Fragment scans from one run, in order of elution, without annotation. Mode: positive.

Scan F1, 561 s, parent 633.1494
#M/Z	intensity
184.883	146
223.061	199
225.059	207
227.040	118
283.055	138
284.808	109
299.071	107
300.063	117
301.059	249
355.073	143
356.069	186
357.064	202
358.067	286
360.034	154
361.019	141
373.111	126
374.104	117
633.148	999

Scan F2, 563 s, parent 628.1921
#M/Z	intensity
207.030	251
223.063	439
224.062	150
225.042	230
266.999	162
281.050	255
285.005	232
286.009	140
287.007	131
299.059	326
355.071	999
356.067	190
357.068	194
359.030	234
371.102	171
429.084	164
429.161	138
625.044	260

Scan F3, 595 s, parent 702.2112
#M/Z	intensity
149.048	127
223.064	413
225.045	164
267.000	267
281.049	212
285.009	298
297.078	224
299.062	621
300.062	173
301.056	261
355.069	999
356.071	307
357.066	265
359.026	456
371.097	163
429.081	150
430.087	132
445.122	129

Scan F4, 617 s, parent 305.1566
#M/Z	intensity
84.081	129
111.079	93
117.966	93
119.089	88
124.111	105
157.094	84
165.072	93
177.116	93
201.082	98
203.147	96
208.016	98
219.090	96
224.121	109
234.100	115
246.220	117
289.151	84
303.144	227
305.156	999

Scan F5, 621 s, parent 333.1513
#M/Z	intensity
121.087	98
147.058	129
175.094	107
175.119	148
221.105	100
229.162	107
244.072	109
247.235	100
248.133	104
252.091	100
265.187	98
268.092	118
269.109	111
291.112	125
294.153	100
318.225	111
331.219	193
333.152	999

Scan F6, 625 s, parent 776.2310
#M/Z	intensity
149.047	170
223.064	398
225.044	185
281.051	309
285.009	199
297.084	154
299.063	603
300.065	181
341.015	188
355.069	999
356.069	461
357.067	345
359.025	541
360.026	180
371.101	351
372.101	165
416.035	164
429.093	162

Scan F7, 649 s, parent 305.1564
#M/Z	intensity
108.008	91
108.080	102
117.959	93
124.087	128
139.052	91
145.088	93
152.094	104
174.123	95
184.087	117
194.877	95
203.074	126
207.108	114
220.074	104
245.160	91
246.086	95
247.153	93
252.865	97
305.155	999

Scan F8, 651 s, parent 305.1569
#M/Z	intensity
80.948	87
136.976	101
147.063	86
150.063	94
159.099	89
177.138	91
190.061	108
190.124	101
200.084	87
202.103	96
203.970	84
209.110	86
225.084	92
246.104	104
264.158	89
276.143	94
288.182	113
305.158	999

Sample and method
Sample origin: Rattus norvegicus
Instrument: maXis
Material: feces
Method: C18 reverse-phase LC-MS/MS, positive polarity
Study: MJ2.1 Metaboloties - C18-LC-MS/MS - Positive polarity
